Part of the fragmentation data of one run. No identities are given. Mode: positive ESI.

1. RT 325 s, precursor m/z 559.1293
135.0995 54
226.0497 56
337.0981 49
341.1989 49
357.0697 71
497.2490 53
519.9380 71
556.4896 51
557.2444 58
559.1315 999

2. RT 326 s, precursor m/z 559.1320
80.0209 21
223.0674 36
227.1660 27
287.7039 25
298.3355 23
357.0748 45
373.1087 60
555.7833 27
557.3614 22
559.1321 999

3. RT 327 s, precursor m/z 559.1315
207.1365 381
226.0636 111
246.2297 98
284.2733 98
371.1050 98
402.0635 138
448.2888 101
517.2281 105
557.3034 128
559.1346 999

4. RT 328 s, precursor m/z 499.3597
199.0421 73
212.1002 61
256.8413 61
293.2809 63
452.8511 61
466.3075 78
495.7896 61
497.2829 168
497.3651 197
499.3624 999

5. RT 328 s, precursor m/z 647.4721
337.1072 999
338.1097 152
647.4672 271

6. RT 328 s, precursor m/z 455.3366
147.0798 95
149.0622 138
193.2023 108
251.0754 92
315.1765 95
385.2568 89
438.3467 122
452.2708 108
452.3282 95
455.3311 999

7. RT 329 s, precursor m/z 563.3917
165.0773 175
207.1335 999
208.1400 182
251.1259 156
266.1493 180
267.1552 355
298.1471 201
560.4177 339
561.4157 133
563.3902 381

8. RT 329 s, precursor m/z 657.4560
163.0712 39
337.1001 60
362.0868 41
427.3823 44
447.2462 46
469.1725 39
493.3296 69
654.4384 74
655.4539 44
657.4575 999

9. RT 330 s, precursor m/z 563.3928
165.0901 249
207.0943 257
207.1358 999
208.1397 190
251.1258 195
266.1541 177
267.1588 365
298.1402 306
561.3984 118
563.3889 788

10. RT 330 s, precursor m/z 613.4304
201.1436 53
285.0018 52
310.9092 50
452.2785 50
471.2301 49
531.2111 54
611.3805 156
611.4790 53
611.9002 63
613.4272 999

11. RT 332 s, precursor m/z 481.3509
145.9843 57
233.1559 51
253.1300 57
441.3306 74
443.3709 76
464.3650 63
478.3826 63
479.2810 63
479.3276 53
481.3524 999

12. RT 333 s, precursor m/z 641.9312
138.0676 120
325.2060 97
337.1092 123
352.2194 91
391.3062 120
551.3116 104
600.2651 91
639.4196 168
640.4195 168
641.9337 999

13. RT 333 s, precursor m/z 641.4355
175.1328 66
213.0986 64
323.0467 64
325.1913 117
326.1962 71
370.2445 93
391.3065 142
494.2841 73
639.4206 73
641.4346 999

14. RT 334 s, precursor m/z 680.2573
337.1051 822
338.1062 129
365.1342 999
366.1387 372
367.1468 69
677.4525 71
678.4558 47

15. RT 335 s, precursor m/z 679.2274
337.1066 418
338.1127 150
365.0322 47
365.1360 999
366.1404 355
367.1491 56
421.3492 56
573.3765 48
675.4847 51
677.4158 46

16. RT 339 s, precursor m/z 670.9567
167.1057 70
177.0994 104
227.1281 70
284.2607 60
285.0460 60
352.2976 63
365.1404 141
668.5024 73
669.1248 70
670.9587 999

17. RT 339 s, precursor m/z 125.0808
82.9139 88
115.9607 409
116.9634 210
125.0825 999

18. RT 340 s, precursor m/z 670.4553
215.1375 118
225.0365 86
389.2558 73
391.2921 93
666.5482 73
667.1745 78
667.4517 186
667.5093 73
668.1269 137
670.4573 999

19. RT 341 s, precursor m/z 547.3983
177.1346 181
221.1134 730
251.1642 234
282.1452 444
319.2286 345
331.3041 234
338.2312 181
393.2639 485
499.5225 210
547.3984 999

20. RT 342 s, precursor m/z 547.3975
192.1479 380
207.0994 999
221.1124 806
282.1511 277
337.1051 290
337.2362 290
368.2737 425
379.2481 419
524.4158 438
547.3930 625

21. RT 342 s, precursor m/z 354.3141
75.0230 175
112.1183 122
113.0736 172
131.0869 132
147.0791 196
159.1188 142
313.2948 439
331.3061 999
332.3089 338
333.3022 125

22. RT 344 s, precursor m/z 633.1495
166.1167 32
288.0240 37
309.2674 32
357.0765 62
360.0293 61
371.1069 42
373.1030 49
630.4669 56
631.4186 38
633.1490 999

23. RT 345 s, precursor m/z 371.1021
91.0531 128
167.0510 106
267.0079 123
267.9995 106
285.0070 381
286.0094 150
355.0715 999
356.0710 212
357.0805 112
369.3177 99

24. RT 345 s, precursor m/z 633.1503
150.0503 26
223.0632 66
224.0617 37
355.0810 51
371.1000 46
372.1045 47
373.0972 74
374.1078 25
631.4515 38
633.1521 999

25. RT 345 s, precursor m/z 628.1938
223.0658 622
281.0495 202
299.0654 299
355.0714 959
356.0674 422
371.1041 999
372.0981 400
373.0947 175
445.1245 438
625.0314 602

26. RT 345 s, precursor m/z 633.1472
108.0832 99
175.1250 50
253.1877 63
298.0789 69
299.0633 82
337.1033 117
365.1409 52
619.7150 52
631.4356 67
633.1518 999

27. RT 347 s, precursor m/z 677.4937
108.0822 56
117.0883 85
166.1259 120
175.1340 190
233.1751 70
337.1076 756
338.1111 79
365.1378 999
366.1420 245
675.4344 62

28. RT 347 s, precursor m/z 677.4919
108.0823 154
137.1067 80
166.1249 104
175.1344 178
204.1540 70
233.1711 81
337.1066 438
338.1035 175
365.1361 999
366.1414 395

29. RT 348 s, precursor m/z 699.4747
179.0949 33
215.1486 49
267.1285 34
337.1075 114
523.0535 34
591.4658 37
653.8401 33
697.5204 59
697.6854 34
699.4781 999

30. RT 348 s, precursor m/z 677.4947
108.0827 273
117.0892 148
137.1055 156
175.1315 197
195.1473 95
262.1895 110
337.1042 667
338.1166 112
365.1357 999
366.1392 204

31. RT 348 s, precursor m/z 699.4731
117.0908 44
133.0850 44
186.1393 50
287.1633 54
337.1117 60
383.2708 77
451.2285 44
594.9440 44
696.5397 67
699.4703 999

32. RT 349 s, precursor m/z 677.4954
108.0828 75
115.0730 97
117.0888 120
166.1245 91
175.1303 143
233.1758 131
337.1071 497
338.1030 101
365.1370 999
366.1393 433

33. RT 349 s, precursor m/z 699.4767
186.1189 86
337.1064 212
371.1019 83
373.2556 129
399.1744 78
696.6548 91
697.4783 126
697.5132 99
697.5569 171
699.4789 999

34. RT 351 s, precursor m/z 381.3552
111.0800 97
131.0848 128
145.0986 230
157.0997 111
175.1467 128
255.2110 140
338.2999 108
338.3435 188
363.7288 108
381.3559 999

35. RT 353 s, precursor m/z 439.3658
95.0793 659
152.0791 680
175.1440 723
205.1590 978
205.1912 999
355.0888 744
380.2541 723
422.3578 765
422.4334 829
425.7932 680

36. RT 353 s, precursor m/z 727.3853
166.1268 47
337.1037 999
338.1113 148
724.3933 50
724.4539 66
724.9778 76
725.4030 83

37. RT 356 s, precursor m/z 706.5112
108.0832 367
115.0744 254
117.0899 578
137.1069 229
166.1241 302
175.1327 583
233.1745 721
262.2006 217
365.1378 999
366.1299 238

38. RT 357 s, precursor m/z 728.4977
337.1070 185
360.7455 56
365.1493 56
415.2635 58
447.2910 133
455.9915 58
535.6285 65
720.0339 60
726.0165 144
728.4963 999

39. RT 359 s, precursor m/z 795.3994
133.0832 106
190.9010 134
221.0818 84
337.1044 999
338.1073 178
339.1062 131
339.1228 125
457.2224 119
481.2815 100
483.2972 81

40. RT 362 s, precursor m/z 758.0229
115.0723 166
204.1530 178
365.1440 247
391.2048 149
460.2732 149
527.2607 195
706.9624 143
755.5493 230
756.5184 298
758.0229 999

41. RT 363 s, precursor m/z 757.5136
186.1206 117
267.1874 47
273.1812 45
337.0976 77
347.2163 51
563.3843 60
754.4672 44
755.0128 54
755.5527 64
757.5188 999

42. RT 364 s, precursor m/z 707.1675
299.0732 51
337.1158 68
357.0701 55
365.1388 262
371.1067 48
372.0964 70
373.1032 99
431.0886 59
445.1243 52
707.1679 999

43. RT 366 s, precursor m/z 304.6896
135.0689 422
139.9854 901
171.9803 563
191.1054 901
229.1504 408
262.9008 450
288.0408 408
293.1826 999
294.1787 760
303.1201 464

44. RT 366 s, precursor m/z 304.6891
116.9665 568
139.9868 999
171.9761 897
173.0891 273
191.0948 295
197.1185 295
223.0864 295
223.1494 295
273.0390 318
284.7115 273

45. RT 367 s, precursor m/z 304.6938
139.9824 257
165.0524 247
179.9937 445
191.1011 564
234.1540 247
234.8966 247
238.9093 267
280.9019 999
284.8799 237
293.1848 435

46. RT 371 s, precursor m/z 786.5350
275.1850 102
324.9554 102
387.2438 90
439.7168 108
594.5350 99
621.4090 90
660.3331 105
783.5952 90
784.0611 99
786.5327 999

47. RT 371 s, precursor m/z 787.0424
220.0025 62
323.2979 72
337.0986 74
365.1377 209
412.3598 60
783.5430 76
783.5823 90
784.5427 119
785.5324 293
787.0404 999

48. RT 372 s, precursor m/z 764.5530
108.0828 369
115.0715 599
117.0866 340
137.1037 498
166.1282 602
175.1329 848
204.1517 485
233.1764 999
262.1972 498
291.2176 521

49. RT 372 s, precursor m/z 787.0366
331.2360 47
337.1042 58
365.1330 87
617.4521 50
700.5804 47
784.0658 93
784.8195 59
785.0852 99
785.5306 242
787.0388 999

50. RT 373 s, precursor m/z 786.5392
232.1316 53
244.1676 50
338.1119 57
365.1392 128
501.3491 46
675.3122 53
777.5374 46
783.5858 66
784.1912 70
786.5351 999

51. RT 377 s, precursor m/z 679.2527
337.1047 599
338.1041 171
365.1383 999
366.1388 245

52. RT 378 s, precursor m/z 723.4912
383.1377 162
495.2717 378
496.2693 180
551.3264 396
607.3536 159
607.3913 618
608.3962 300
663.4537 999
664.4524 453
685.4308 486

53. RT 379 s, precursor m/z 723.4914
495.2650 172
496.2716 101
551.3285 231
552.3245 131
607.3931 417
608.4020 119
663.4525 999
664.4528 245
685.4319 233
686.4368 143

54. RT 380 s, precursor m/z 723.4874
439.2003 161
495.2680 198
551.3286 296
607.3920 433
608.3950 143
663.4521 999
664.4593 302
665.4607 164
685.4366 280
686.4399 117

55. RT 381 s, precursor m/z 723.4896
439.2044 81
495.2690 160
551.3299 238
607.3893 335
608.3949 150
663.4536 999
664.4572 393
665.4680 102
685.4368 265
686.4379 120

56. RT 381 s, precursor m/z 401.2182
105.0351 100
177.9818 87
352.6758 999
353.1781 265
353.6774 284
354.1834 122
368.0025 176
390.2268 113
390.6978 102
399.3108 315

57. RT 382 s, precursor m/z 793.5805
101.0945 302
108.0841 307
117.0904 462
137.1058 337
166.1272 454
175.1324 799
233.1761 999
262.1956 443
291.2158 491
349.2671 331

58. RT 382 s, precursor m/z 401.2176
117.9584 144
163.0706 107
347.9981 105
352.6795 999
353.1838 242
353.6831 279
354.1807 122
377.0010 118
377.9997 122
399.3098 351

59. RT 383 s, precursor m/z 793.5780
99.0776 257
101.0939 353
108.0841 500
117.0884 305
137.1038 582
157.1206 289
166.1272 409
175.1323 999
233.1734 788
291.2178 417

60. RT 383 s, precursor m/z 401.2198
207.0862 96
348.9836 104
352.6770 999
353.1826 380
353.6794 152
354.1707 220
354.6742 234
378.0020 104
380.6885 96
399.2939 236

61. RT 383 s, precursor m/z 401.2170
115.9615 185
352.6790 999
353.1828 190
354.1810 401
368.0039 327
368.9999 194
378.0050 584
379.0009 253
387.0023 207
389.7123 305

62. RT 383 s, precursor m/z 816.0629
337.1040 85
355.0625 70
395.2707 49
505.3205 63
563.3735 60
737.4995 66
813.0922 49
813.5834 69
814.5453 64
816.0603 999

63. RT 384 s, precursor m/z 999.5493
291.2211 60
337.1040 999
338.1080 240
685.4372 249
686.4407 113

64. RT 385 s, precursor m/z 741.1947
239.0938 247
281.0541 193
299.0622 999
300.0661 348
355.0666 320
359.0267 211
429.0928 423
503.1109 523
504.1100 291
505.1037 195

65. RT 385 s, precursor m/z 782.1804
124.0861 254
137.1049 185
244.1637 151
355.0774 231
357.0637 208
372.0984 341
373.0976 401
446.1201 231
663.4606 189
782.1884 999

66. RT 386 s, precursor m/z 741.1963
239.0942 228
281.0535 233
299.0633 999
300.0630 214
355.0707 253
359.0327 377
429.0897 498
430.0928 230
503.1065 522
504.1116 292

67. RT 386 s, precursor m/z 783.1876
123.0922 100
124.0828 117
125.0736 125
337.1092 97
371.1046 105
495.2722 105
607.3879 161
663.4708 186
781.1841 999
783.1937 380

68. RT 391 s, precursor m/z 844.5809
157.1314 72
337.0963 89
443.0614 63
498.7399 65
736.4861 67
796.5444 82
841.9136 65
842.5920 65
842.8916 75
844.5790 999

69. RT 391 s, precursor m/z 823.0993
108.0828 542
117.0895 931
137.1061 732
159.1356 400
175.1309 999
195.1465 376
233.1752 945
262.1977 738
291.2185 860
349.2603 532

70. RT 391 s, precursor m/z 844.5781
259.0916 60
337.1070 76
361.2322 87
381.1683 59
499.2696 71
563.3841 92
841.9094 57
842.1000 169
842.6215 158
844.5775 999

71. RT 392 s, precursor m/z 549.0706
115.0727 666
117.0869 599
137.1073 546
175.1322 999
184.9669 413
207.0561 413
261.1517 426
291.2198 679
451.2654 400
506.9866 440

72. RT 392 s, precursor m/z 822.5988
108.0824 530
115.0712 435
117.0875 757
137.1054 363
166.1266 312
175.1308 830
204.1518 298
233.1752 999
262.1950 719
291.2184 612

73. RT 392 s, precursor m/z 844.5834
186.1239 103
215.1458 44
258.1740 44
331.2181 52
337.1014 111
363.1276 45
382.9214 45
564.3982 45
600.3736 47
844.5790 999

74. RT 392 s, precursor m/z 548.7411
108.0835 999
115.0744 657
117.0890 841
137.1035 381
138.9420 394
166.1308 447
271.0759 421
291.2178 592
319.2311 421
337.1195 434

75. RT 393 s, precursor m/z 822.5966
101.0930 708
108.0833 324
115.0725 366
137.1084 455
157.1213 324
166.1307 345
175.1328 719
204.1524 553
233.1731 999
291.2193 485

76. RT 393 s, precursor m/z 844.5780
159.1492 47
293.2088 56
337.1246 60
389.2491 53
456.3250 51
575.2617 39
669.9866 38
832.5421 39
842.6256 42
844.5845 999

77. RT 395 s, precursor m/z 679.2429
175.1326 41
217.1069 55
337.1053 752
338.1072 129
365.1381 999
366.1396 212
677.4555 44

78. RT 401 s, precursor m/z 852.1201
117.0900 257
137.1035 392
166.1263 408
175.1332 999
204.1523 572
233.1720 398
262.1956 350
291.2158 491
349.2606 318
407.3008 238

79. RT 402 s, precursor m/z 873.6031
87.0452 60
99.0779 100
186.1227 66
451.2317 82
505.3751 64
795.5231 68
871.0776 66
871.1457 119
871.6085 117
873.6053 999

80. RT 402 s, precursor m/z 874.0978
119.9434 58
223.0968 51
291.2272 70
505.3443 70
641.0558 55
737.5103 61
870.6632 51
872.1356 88
872.5892 65
874.0991 999

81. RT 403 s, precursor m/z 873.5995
101.0939 41
117.0932 75
277.1960 44
367.1100 47
499.2473 44
704.6093 47
809.6337 46
870.4938 42
871.1282 60
873.5980 999

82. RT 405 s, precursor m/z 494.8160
318.7904 273
336.8008 232
379.7988 189
381.8013 468
389.0311 176
408.7805 245
426.7967 355
453.7885 170
487.8109 192
489.8039 999

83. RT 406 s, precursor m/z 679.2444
337.1074 528
338.1127 92
365.1369 999
366.1418 291

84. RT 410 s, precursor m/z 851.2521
175.1300 108
298.0750 112
299.0700 167
355.0693 566
356.0630 161
371.1035 999
372.1031 266
373.0898 176
429.0869 106
445.1249 390

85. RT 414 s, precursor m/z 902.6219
157.1034 95
291.2229 104
341.9472 92
389.2761 137
505.3582 122
621.4460 101
863.8994 95
900.1422 150
900.6384 137
902.6176 999

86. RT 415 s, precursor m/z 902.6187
81.0301 82
157.1168 82
186.1372 110
213.1667 77
261.1424 90
508.2210 80
899.6990 97
900.1494 87
900.6447 320
902.6205 999

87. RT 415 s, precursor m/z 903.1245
208.1111 79
322.2344 79
395.2767 76
621.4211 68
669.3441 62
707.8620 60
723.0944 60
900.1373 126
900.6442 68
903.1226 999

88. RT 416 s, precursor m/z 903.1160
158.8136 47
174.0730 47
206.1343 47
376.1381 63
413.2695 52
737.4985 56
900.1292 114
900.6493 173
901.1500 75
903.1241 999

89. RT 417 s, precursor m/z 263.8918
141.9707 61
202.8874 61
222.8641 67
235.8864 75
236.8912 106
240.8788 186
245.8821 58
261.1292 120
262.1348 999
263.8900 139

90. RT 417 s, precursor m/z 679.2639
337.1052 446
338.1086 161
365.1382 999
366.1429 236

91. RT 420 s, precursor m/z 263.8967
150.9363 96
207.1600 87
207.2050 130
240.8725 105
241.9997 87
245.8802 177
247.8793 118
252.9059 118
262.1331 999
263.8942 202

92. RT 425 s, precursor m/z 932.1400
157.1100 86
215.1447 60
291.2287 69
299.0841 67
301.0095 71
337.1026 71
691.1129 62
889.0222 69
929.7419 67
932.1477 999

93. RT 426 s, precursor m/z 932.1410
99.0729 107
157.1052 70
157.1229 101
159.1365 68
235.1619 76
263.1252 93
738.5168 93
929.1566 101
929.6609 183
932.1387 999

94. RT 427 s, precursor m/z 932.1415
159.9809 95
266.1753 82
407.2201 95
552.3838 82
621.4272 142
851.9995 79
929.1553 169
929.6575 92
930.1763 174
932.1434 999

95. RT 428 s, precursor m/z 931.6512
244.1601 85
372.2437 65
427.2392 60
684.3193 102
709.0065 62
737.4824 127
778.2228 67
929.1865 82
929.6605 94
931.6454 999

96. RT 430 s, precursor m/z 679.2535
337.1066 437
338.1049 85
365.1378 999
366.1374 168

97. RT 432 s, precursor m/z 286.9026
233.9033 558
235.8924 476
240.8731 248
245.8829 421
261.8947 470
263.8934 999
264.8926 315
265.8890 234
279.9068 324
281.9034 424

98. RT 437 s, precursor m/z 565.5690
237.1134 117
282.2870 368
299.3151 137
309.3278 254
310.3150 291
327.3361 414
430.1060 127
479.0266 120
563.3853 137
565.5723 999

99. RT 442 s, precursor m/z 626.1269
541.0137 52
622.0328 121
623.0318 999
624.0342 252

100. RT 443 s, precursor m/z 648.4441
337.1057 999
338.1117 163
648.4457 142

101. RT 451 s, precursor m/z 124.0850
82.0585 6
83.0558 23
92.9448 6
99.9462 8
101.9455 7
113.9594 7
115.9604 26
116.9701 13
119.9521 7
124.0847 999

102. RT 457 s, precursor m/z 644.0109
192.9090 72
431.0468 77
458.4685 77
496.1809 72
563.5624 80
565.6821 72
592.3636 75
595.2012 77
598.3920 109
644.0074 999

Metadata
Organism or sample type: Homo sapiens
Acquired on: maXis
Material: feces
Clinical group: healthy
Title: DrugMetabolism
Keywords: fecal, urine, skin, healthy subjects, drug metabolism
